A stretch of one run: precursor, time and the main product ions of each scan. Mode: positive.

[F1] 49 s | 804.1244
mass abundance
155.0340 68
181.0688 80
182.9998 107
183.0999 1000
184.1037 115
185.0416 109
254.0333 65
320.1436 68
346.8745 77
351.0250 83
354.9385 71
464.0362 115
513.9299 83
519.9980 86
534.1860 101
603.1572 95
644.0139 246
786.9010 83

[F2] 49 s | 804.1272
mass abundance
181.0823 58
182.0889 47
183.1004 1000
184.1038 140
185.0630 42
285.9491 37
330.1127 47
376.0424 34
389.9627 45
390.0333 39
412.4581 39
505.9037 46
509.2123 37
592.1446 37
622.0151 34
644.0200 132
646.4964 49
709.9343 42

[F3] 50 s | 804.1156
mass abundance
181.0856 154
183.0981 1000
184.1031 115
540.9725 38
644.0124 83

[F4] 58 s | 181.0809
mass abundance
85.1023 80
98.9541 80
113.9606 74
119.0820 52
123.0429 68
123.0778 126
131.9719 55
148.9799 77
159.9687 255
160.0625 83
168.0333 52
181.0842 1000

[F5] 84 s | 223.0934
mass abundance
129.0872 76
136.9903 56
138.9978 108
180.9506 111
184.9796 101
198.9467 111
202.1201 76
218.9648 66
223.0919 1000

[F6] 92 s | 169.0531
mass abundance
84.9634 54
109.0634 49
126.0318 163
131.0357 57
141.0559 198
145.0098 126
147.9469 66
151.0706 54
152.0694 80
152.1066 69
169.0508 1000

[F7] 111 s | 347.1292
mass abundance
98.9762 58
125.0634 140
139.0317 50
153.0556 379
154.0419 54
170.0660 75
185.0811 1000
186.0730 41
186.0905 52
215.0565 43
235.0269 71
240.0568 62
243.0767 50
259.9267 71
268.0597 71
273.0421 45
308.9199 56
319.9039 45

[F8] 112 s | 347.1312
mass abundance
125.0623 73
127.0363 49
145.0479 42
153.0354 53
153.0556 214
154.0449 62
170.0566 134
182.0734 53
185.0486 47
185.0810 1000
191.0258 58
203.0876 47
243.9588 78
249.9797 58
259.0674 65
283.1224 45
304.1563 58
329.0684 60

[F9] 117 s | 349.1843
mass abundance
138.1284 78
155.1045 98
185.0804 1000
225.0727 88
230.0254 85
230.9448 91
231.1428 78
248.0266 94
250.1114 78
259.0678 78
272.0372 98
288.0040 98
294.0684 98
331.1579 91
340.0781 78
347.1707 88
347.1929 78
349.1867 746

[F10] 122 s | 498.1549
mass abundance
152.0448 117
185.0824 1000
209.0814 134
233.0622 91
241.1516 108
253.1117 156
254.9563 130
255.9321 121
260.0525 104
290.0714 108
291.0536 108
299.1246 100
313.0674 100
451.9868 108
453.1413 195
471.1175 173
496.2003 195
498.1528 247

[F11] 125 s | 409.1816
mass abundance
145.0214 126
192.8790 75
223.0887 58
229.0670 99
230.1992 68
233.0686 68
239.0312 65
243.0520 95
273.0260 61
302.1987 92
315.8463 68
320.2617 78
360.9710 112
365.1441 306
365.1844 85
369.0264 71
405.3403 61
409.1841 1000

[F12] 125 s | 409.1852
mass abundance
150.0366 82
156.0075 159
183.0781 60
189.0672 58
193.0036 63
205.9635 123
245.0220 90
251.1218 66
290.0048 104
300.0084 58
303.1165 66
328.9778 60
345.1403 63
365.1461 110
391.1963 58
407.1054 66
407.3209 71
409.1822 1000

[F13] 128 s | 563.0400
mass abundance
228.9430 52
241.1405 47
244.7959 67
245.9493 72
271.0282 70
271.9918 42
293.0126 1000
293.1402 87
294.0169 217
295.0063 139
295.1441 51
296.0771 62
313.9883 54
439.0864 44
451.4956 59
472.5537 44
520.7154 47
531.0625 49

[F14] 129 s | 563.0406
mass abundance
271.0288 66
293.0137 1000
294.0134 90
295.0073 126
296.0114 43
311.0246 106
339.1749 32
430.6963 36
467.0287 31
514.0326 36

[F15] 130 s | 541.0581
mass abundance
84.0457 33
156.0112 372
157.0113 57
268.1214 36
271.0315 1000
272.0297 85
273.0281 112

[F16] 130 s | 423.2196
mass abundance
163.1127 80
195.1064 69
207.0624 59
208.0338 75
219.0341 75
227.1189 61
235.1607 64
248.1733 109
271.0213 53
331.2122 53
345.0020 72
348.9882 59
363.0055 72
390.0514 59
404.8794 67
421.1661 72
421.2249 64
423.2227 1000

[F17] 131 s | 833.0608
mass abundance
95.0843 49
271.0298 62
293.0135 1000
294.0181 115
295.0005 61
311.0283 85
384.0502 46
479.0357 54
506.9959 49
510.0550 52
550.3646 56
562.2003 44
563.0494 120
566.2057 64
583.0613 51
678.5126 48
711.5472 44
748.0176 61

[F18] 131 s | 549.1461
mass abundance
95.0596 78
156.0078 96
196.0683 69
204.0725 59
204.9720 59
206.9234 93
219.0284 66
233.9976 76
279.1196 1000
280.1269 221
281.0444 78
281.1214 98
283.1492 125
293.0144 78
344.9920 81
363.0114 174
467.3934 64
511.7589 81

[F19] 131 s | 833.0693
mass abundance
271.0329 50
293.0142 1000
294.0125 101
295.0079 67
311.0253 35
330.9064 41
368.1051 38
475.9891 42
478.7923 34
483.3699 50
537.3774 32
563.0450 154
598.0012 59
708.0592 34
736.3209 54
753.5350 32
811.3984 40
817.8329 70

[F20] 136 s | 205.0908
mass abundance
111.0467 52
134.0711 43
137.0166 56
139.0521 46
145.0202 39
161.0069 50
161.0651 197
163.0286 95
174.0956 50
183.0707 58
189.0371 99
194.9429 43
205.0894 1000

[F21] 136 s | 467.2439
mass abundance
79.0538 54
113.0208 56
118.9197 41
165.0337 68
185.0400 64
195.0526 68
207.0443 50
209.0818 81
213.1132 54
265.0996 66
335.2266 44
360.0919 68
363.8643 62
377.0554 48
403.0533 48
434.1189 66
465.2377 64
467.2436 1000

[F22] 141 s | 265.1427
mass abundance
143.0862 90
153.0648 61
155.1084 58
173.0956 114
177.1255 52
182.0423 54
188.9896 52
189.0092 67
191.0896 78
193.0809 87
199.1051 63
203.1261 61
207.0944 90
217.1219 58
227.0144 70
228.0772 63
244.0121 70
265.1406 1000

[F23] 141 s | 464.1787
mass abundance
133.0625 523
173.0853 500
173.1163 727
183.0624 500
187.0277 477
189.0794 523
192.1093 545
205.1183 545
215.1025 500
245.0422 705
265.1406 1000
287.0474 455
317.1171 568
330.0755 591
349.9693 477
445.2660 545
446.2707 795
453.5387 545

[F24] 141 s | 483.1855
mass abundance
137.0585 80
163.0808 48
177.0690 54
181.0496 60
207.0169 48
207.9806 43
209.1515 47
232.9294 52
327.1081 50
377.1428 43
389.1414 43
391.1412 48
418.9694 45
429.0205 54
445.0495 50
481.0642 69
481.2159 158
483.1833 1000

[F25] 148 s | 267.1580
mass abundance
93.0705 58
95.0855 66
133.0865 55
148.9440 60
154.9990 58
171.0819 79
196.0860 68
207.1029 121
213.1273 52
221.0866 94
232.1422 45
249.1137 136
249.1480 121
259.0510 79
265.1436 68
265.2469 42
267.1552 1000

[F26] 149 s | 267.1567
mass abundance
83.0550 66
119.9495 61
147.1061 66
169.0600 74
177.0053 69
189.0918 66
207.0998 66
218.9991 71
222.1887 46
227.0975 77
229.0595 54
236.0676 48
239.1379 56
249.1477 51
250.1390 54
254.0403 69
264.8346 46
267.1535 1000

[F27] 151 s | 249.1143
mass abundance
116.9797 61
129.0739 94
132.0585 89
142.0732 99
154.0722 109
161.0942 64
172.0500 53
180.1092 66
183.0760 137
187.0743 168
190.0920 97
195.9967 61
199.0746 66
218.0701 71
219.0284 66
233.0795 69
239.0717 69
249.1142 1000

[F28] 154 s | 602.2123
mass abundance
83.0503 264
131.0859 264
137.0524 264
169.0631 309
187.0667 373
249.1089 1000
250.1172 500
267.1265 727
356.1090 291
361.2275 336
426.1938 345
465.9826 418
489.1391 282
513.7100 336
599.3365 545
599.3866 291
600.3341 318
600.3666 391

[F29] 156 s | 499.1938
mass abundance
127.0374 56
133.0865 67
151.0369 209
221.1362 51
253.0922 65
258.0801 146
261.1099 70
291.1500 65
314.1010 56
325.1235 67
342.9575 58
348.0731 86
389.1379 65
397.1173 58
414.0443 63
469.1776 84
496.1764 53
499.1961 1000

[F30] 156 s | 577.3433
mass abundance
89.0609 223
133.0848 300
167.0696 115
177.0746 91
177.1114 113
189.1062 168
195.1255 179
220.1289 82
220.9211 74
221.0123 77
233.1367 80
327.2033 115
336.0586 80
417.1541 99
485.2651 82
549.0991 85
575.2062 346
577.3465 1000

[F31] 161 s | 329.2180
mass abundance
97.0641 68
151.1041 95
155.1057 209
158.0929 117
167.0661 101
175.1167 201
196.0821 101
197.0559 73
211.0730 87
257.0358 73
271.0896 87
275.1607 79
304.9664 71
308.1501 201
311.0954 84
311.2119 109
327.2198 76
329.2152 1000

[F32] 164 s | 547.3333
mass abundance
89.0597 137
133.0869 490
134.0881 118
175.0994 98
177.1120 277
215.0219 84
247.0484 81
267.1565 207
282.0203 92
295.1577 118
301.1320 90
341.1986 90
398.1122 84
446.2088 123
469.1446 90
478.9000 81
514.9952 90
547.3369 1000

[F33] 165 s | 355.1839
mass abundance
192.9977 34
196.9559 25
202.0605 43
205.0806 31
220.0636 25
251.0695 39
277.0806 28
283.0439 25
285.1234 33
311.0511 28
330.6566 32
335.1760 48
337.1936 30
351.6913 27
352.4164 27
352.6831 38
353.1837 258
355.1839 1000

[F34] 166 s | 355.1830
mass abundance
89.0580 15
163.0237 32
187.0729 18
197.0521 20
200.1041 16
243.0992 16
258.0787 20
259.0869 15
279.0342 26
293.0722 24
305.9788 15
311.1050 15
325.0334 18
335.0331 21
352.6805 33
353.1688 31
353.6739 39
355.1830 1000

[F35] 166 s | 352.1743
mass abundance
80.0534 40
145.0147 68
145.0556 73
149.0647 50
169.1117 38
178.0135 55
193.1806 38
196.0814 39
210.0926 69
211.0899 60
226.1624 39
233.0750 58
242.1074 40
251.0812 72
261.9354 41
330.1537 46
350.2027 46
352.1727 1000

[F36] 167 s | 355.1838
mass abundance
89.0611 36
107.0518 32
133.0878 24
145.0398 25
150.0744 26
204.8573 28
241.0791 28
244.0839 25
247.0861 28
282.0608 27
286.0506 32
297.0615 30
325.0746 31
326.0007 27
329.0782 27
352.1858 61
353.1491 61
355.1843 1000

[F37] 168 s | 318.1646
mass abundance
93.0724 30
121.1032 39
138.1280 40
157.0819 27
181.0494 29
191.1012 35
219.0159 37
220.0890 49
257.1075 28
258.1044 27
263.1684 27
270.9638 30
275.0366 34
276.9817 41
293.0944 27
300.1296 30
316.1592 41
318.1651 1000

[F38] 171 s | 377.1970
mass abundance
89.0617 25
133.0879 29
137.0243 14
154.0695 15
157.0983 15
161.0537 13
245.0644 15
262.0710 12
280.1477 17
283.1149 16
307.1544 13
317.1575 15
321.1740 12
366.6914 15
374.1813 16
374.6917 58
375.1875 43
377.1956 1000

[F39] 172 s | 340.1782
mass abundance
146.1055 26
153.0418 27
160.1152 25
166.0871 28
167.0241 26
181.0568 27
218.0887 38
227.0216 39
246.1159 26
258.0815 24
274.8116 32
295.1078 29
299.3223 27
321.1389 28
322.1891 38
337.1641 28
337.6615 32
340.1784 1000

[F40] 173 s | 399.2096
mass abundance
89.0555 14
133.0871 24
134.0864 8
145.0858 6
177.1127 7
185.1179 6
235.0780 6
264.1339 6
299.1040 6
308.1140 6
351.1058 8
377.0022 9
388.7261 8
396.2041 9
396.7014 101
397.2039 51
397.7058 9
399.2100 1000

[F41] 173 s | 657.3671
mass abundance
84.0817 16
194.9982 12
309.1046 14
343.0520 18
348.0958 21
356.9602 15
396.6967 15
416.0798 13
417.1228 13
419.9618 15
432.3956 17
433.1235 22
510.5887 18
540.0138 13
583.1720 13
622.0261 17
637.2860 13
657.3637 1000

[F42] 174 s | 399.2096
mass abundance
133.0857 12
154.0558 6
163.0300 6
168.0694 6
188.1030 6
211.0889 10
243.9800 7
247.1334 7
352.1830 8
388.2220 13
388.7257 17
389.2215 6
393.2094 6
396.2047 8
396.7039 92
397.2030 43
397.7043 7
399.2098 1000

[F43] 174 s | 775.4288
mass abundance
266.1636 5
275.7631 5
335.1113 6
465.1832 5
512.6813 6
555.1102 6
603.2035 9
604.2180 8
627.2507 6
655.1646 5
657.1566 7
691.7054 6
744.6659 6
754.4491 6
755.4607 5
771.4876 8
772.4809 7
775.4284 1000

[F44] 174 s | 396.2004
mass abundance
89.0589 89
101.0631 45
133.0847 76
189.0418 44
217.1016 65
218.1012 49
219.0510 42
245.0689 38
263.0799 44
277.0629 35
299.1434 37
349.1866 36
351.0221 44
374.1884 118
388.2179 69
388.7100 44
393.2064 36
396.1994 1000

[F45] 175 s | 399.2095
mass abundance
129.0502 15
161.0634 14
167.0697 30
187.0764 15
211.0944 90
239.1388 16
246.1275 14
247.1441 14
315.0840 15
330.1097 19
336.9960 14
374.6840 25
383.1529 22
388.7195 20
396.2017 17
396.7017 102
397.2070 64
399.2082 1000

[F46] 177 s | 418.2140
mass abundance
89.0582 93
133.0842 48
145.0599 32
173.0606 54
190.0619 41
205.0745 33
207.0522 55
217.0853 122
265.0840 28
277.0930 35
317.1549 35
345.1920 29
366.1952 36
393.1998 31
396.7082 35
405.2147 45
410.2328 66
418.2159 1000

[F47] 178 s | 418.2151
mass abundance
133.0844 185
145.0818 57
167.0697 75
173.0606 136
177.1105 56
205.0849 67
233.0699 63
235.0956 79
251.0782 86
252.0824 56
265.1054 104
349.1742 59
365.1860 102
396.2069 55
399.2483 68
410.2344 159
410.7429 80
418.2159 1000

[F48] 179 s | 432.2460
mass abundance
89.0604 1000
101.0607 153
133.0844 547
134.0870 199
175.0946 139
177.1133 342
247.1289 143
305.1602 313
327.1722 143
335.6823 132
349.1855 328
356.9840 132
357.7017 150
361.1806 209
393.2148 331
406.1865 146
429.7047 178
432.2455 307

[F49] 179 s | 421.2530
mass abundance
89.0595 862
101.0587 188
133.0845 1000
145.0841 119
148.0936 62
167.0699 62
175.0935 73
177.1117 152
190.0636 70
205.0843 112
214.1344 62
217.0922 65
239.1529 91
247.0929 65
339.2083 64
383.2363 70
418.7166 180
419.2200 84

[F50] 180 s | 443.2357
mass abundance
89.0593 20
133.0870 28
163.0321 7
243.1231 6
291.1645 9
349.1808 9
393.2142 7
396.1612 6
405.2099 8
418.2120 8
419.2238 8
432.2459 42
432.7438 13
440.2252 47
440.7290 125
441.2314 41
441.7319 11
443.2356 1000

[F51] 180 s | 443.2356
mass abundance
87.0452 6
89.0602 19
133.0876 13
225.1224 5
305.1541 5
321.1192 7
349.1717 7
393.2065 5
432.2421 35
432.7482 14
440.2252 61
440.7281 105
441.2287 36
441.7340 11
443.2354 1000

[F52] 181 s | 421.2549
mass abundance
87.0410 96
89.0609 890
99.0453 90
101.0583 131
133.0855 1000
134.0882 122
145.0870 131
177.1100 570
183.1070 93
189.1084 113
192.1174 118
205.0858 201
207.1263 77
214.1307 193
221.1368 225
265.1104 126
327.1970 134
371.2303 128

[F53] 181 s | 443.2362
mass abundance
89.0583 42
131.0681 7
133.0848 37
151.1019 7
177.1069 18
188.0994 7
207.0509 7
269.1471 10
305.1588 8
349.1865 7
361.1795 9
432.2427 42
437.2393 8
440.2256 62
440.7286 88
441.2302 58
441.7330 24
443.2361 1000

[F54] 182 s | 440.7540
mass abundance
89.0581 791
133.0895 1000
177.1132 286
189.1164 177
194.1090 341
203.1095 223
217.1010 168
261.1299 164
269.1462 332
292.0609 232
309.2186 195
332.0410 168
333.1245 182
340.0871 164
349.1880 168
432.2430 718
432.7435 214
439.2372 191

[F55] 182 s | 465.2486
mass abundance
89.0587 22
133.0845 37
177.1121 13
188.0991 10
216.1117 10
224.1419 8
233.0785 8
261.1339 10
349.1795 17
357.1956 9
440.2291 22
449.2287 11
454.2575 67
454.7595 19
462.2379 138
462.7419 162
463.2441 53
465.2473 1000

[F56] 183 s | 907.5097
mass abundance
253.0447 12
255.1200 12
271.9824 15
298.0538 13
362.0233 14
522.3098 13
548.4727 13
557.6296 14
601.5345 13
609.0117 14
622.0309 21
742.0861 15
769.5814 15
801.4539 12
821.2271 15
903.1173 13
903.5558 19
907.5079 1000

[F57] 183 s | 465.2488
mass abundance
89.0590 39
101.0611 10
133.0836 21
177.1109 19
207.0554 10
247.1405 9
251.0810 8
313.1757 8
405.2053 16
437.2394 12
449.2327 10
454.2551 51
454.7599 18
455.2654 7
462.2389 178
462.7429 119
463.2473 46
465.2477 1000

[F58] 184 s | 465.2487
mass abundance
89.0596 30
133.0852 47
177.1116 14
203.1006 6
255.1166 7
291.1586 15
335.1871 9
349.1866 9
393.2099 15
440.2292 7
454.2567 50
454.7575 22
455.2622 9
462.2400 148
462.7414 101
463.2476 38
463.7437 21
465.2486 1000

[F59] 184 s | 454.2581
mass abundance
89.0605 1000
90.0691 131
133.0849 546
144.0737 124
177.1111 276
194.0995 183
215.1287 117
225.1208 119
247.1348 111
261.1328 159
283.1692 131
305.1606 146
349.1765 131
393.2122 402
405.2073 172
437.2312 146
443.2690 133
449.2313 109

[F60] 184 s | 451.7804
mass abundance
87.0458 143
89.0593 1000
90.0600 164
107.0690 125
133.0866 610
177.1078 151
203.1077 156
221.1395 117
223.0889 112
280.1758 117
283.1748 114
305.1572 158
349.1836 184
361.1873 184
393.2130 255
405.2032 135
437.2340 200
449.2317 242

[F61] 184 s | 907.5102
mass abundance
133.0812 22
165.0398 25
288.9409 20
290.1381 21
360.0717 21
375.2025 21
466.9244 22
482.7970 30
499.0754 24
528.0893 21
537.1202 33
577.5975 19
613.1299 22
620.1685 20
653.1863 19
778.2364 20
903.5543 37
907.5070 1000

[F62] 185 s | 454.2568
mass abundance
89.0608 1000
133.0843 532
150.0750 119
166.0869 152
177.1039 129
189.1123 119
266.0505 177
269.1461 203
305.1538 126
327.2017 113
349.1774 303
359.0419 148
361.1771 123
393.1993 142
405.2080 129
429.0195 116
437.2331 165
454.2565 268

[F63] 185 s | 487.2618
mass abundance
89.0603 71
133.0862 41
145.0810 28
172.0868 20
189.0397 28
239.0783 23
301.1229 27
330.1624 22
393.2189 33
421.0311 20
449.2528 22
462.2442 35
463.2436 37
476.2727 119
484.2547 215
484.7513 177
485.2518 53
487.2609 1000

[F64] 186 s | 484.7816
mass abundance
87.0434 229
89.0618 738
133.0853 920
177.1128 350
188.1055 238
207.0563 266
291.1594 262
313.1696 206
349.1863 318
393.2081 350
401.2124 290
437.2330 266
450.2418 238
476.2678 1000
476.7692 822
477.2733 318
481.2583 313
483.2404 224

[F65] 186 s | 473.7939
mass abundance
87.0447 79
89.0603 693
101.0594 93
133.0852 1000
145.0877 130
166.0909 98
177.1112 149
195.1210 95
221.1373 111
247.1354 104
261.1279 142
269.1522 114
349.1815 163
393.2131 144
405.2109 89
437.2231 258
449.2385 77
465.7867 109

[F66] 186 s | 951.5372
mass abundance
137.0542 41
143.0716 18
146.0731 41
331.1441 24
439.0592 23
469.0224 18
497.1607 19
539.1067 27
551.1583 20
590.9241 29
604.6408 20
622.0122 26
690.1154 19
710.9576 21
783.1171 20
873.1472 28
947.5886 43
951.5349 1000

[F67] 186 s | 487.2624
mass abundance
89.0598 13
133.0846 33
166.0884 8
177.1143 7
221.1433 8
261.1330 17
291.1655 8
350.1855 8
432.2422 8
437.2375 12
476.2715 53
476.7721 31
481.2625 8
484.2506 209
484.7555 98
485.2567 53
485.7575 25
487.2615 1000

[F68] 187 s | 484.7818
mass abundance
89.0613 593
90.0637 172
133.0852 546
134.0919 183
145.0216 157
163.0285 161
177.1216 245
207.0551 187
217.0995 172
233.0800 194
324.1991 154
349.1851 542
393.2107 264
405.2074 205
437.2350 190
476.2716 1000
476.7757 454
477.2742 154

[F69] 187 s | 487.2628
mass abundance
89.0595 32
101.0586 11
133.0851 62
134.0834 12
177.1116 32
251.0749 11
305.1553 10
335.1877 12
437.2351 10
462.2321 13
476.2711 50
476.7748 33
477.2737 11
484.2537 265
484.7523 118
485.2571 54
485.7526 21
487.2620 1000

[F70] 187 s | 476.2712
mass abundance
89.0613 387
101.0584 189
133.0865 1000
147.0297 101
177.1117 349
216.1177 164
217.1047 242
225.1203 274
239.1489 138
269.1493 104
280.0341 154
349.1858 151
357.1818 110
392.1941 154
393.2033 340
437.2396 217
449.2458 151
476.2678 459

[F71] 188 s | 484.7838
mass abundance
89.0598 1000
133.0854 964
177.0891 169
177.1108 348
192.1168 119
211.0851 142
258.1622 116
260.1424 113
269.1452 219
275.0205 133
291.1635 156
327.2020 199
387.1945 123
437.2505 126
465.2112 136
476.2713 477
476.7624 162
483.2691 119

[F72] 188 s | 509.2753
mass abundance
89.0606 20
133.0871 53
177.1010 9
181.0515 24
215.1348 9
349.1884 12
433.1215 9
449.2333 11
476.2651 10
484.2541 9
493.2679 11
498.2820 48
498.7848 34
506.2674 151
506.7682 133
507.2685 75
507.7680 26
509.2754 1000

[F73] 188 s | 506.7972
mass abundance
89.0609 312
133.0863 1000
177.1106 356
181.0479 571
194.0992 239
207.0557 186
247.1332 219
251.0828 380
349.1797 223
393.2014 227
437.2385 198
439.2569 219
449.2381 210
481.2516 283
484.2573 324
493.2654 190
498.2772 951
498.7852 939

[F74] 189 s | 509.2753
mass abundance
89.0604 28
133.0864 31
175.0985 7
181.0504 8
207.0539 8
233.0718 10
269.1430 8
405.2004 7
437.2368 9
476.2790 8
498.2845 50
498.7855 52
506.1979 8
506.2648 137
506.7703 102
507.2701 35
507.7673 11
509.2754 1000
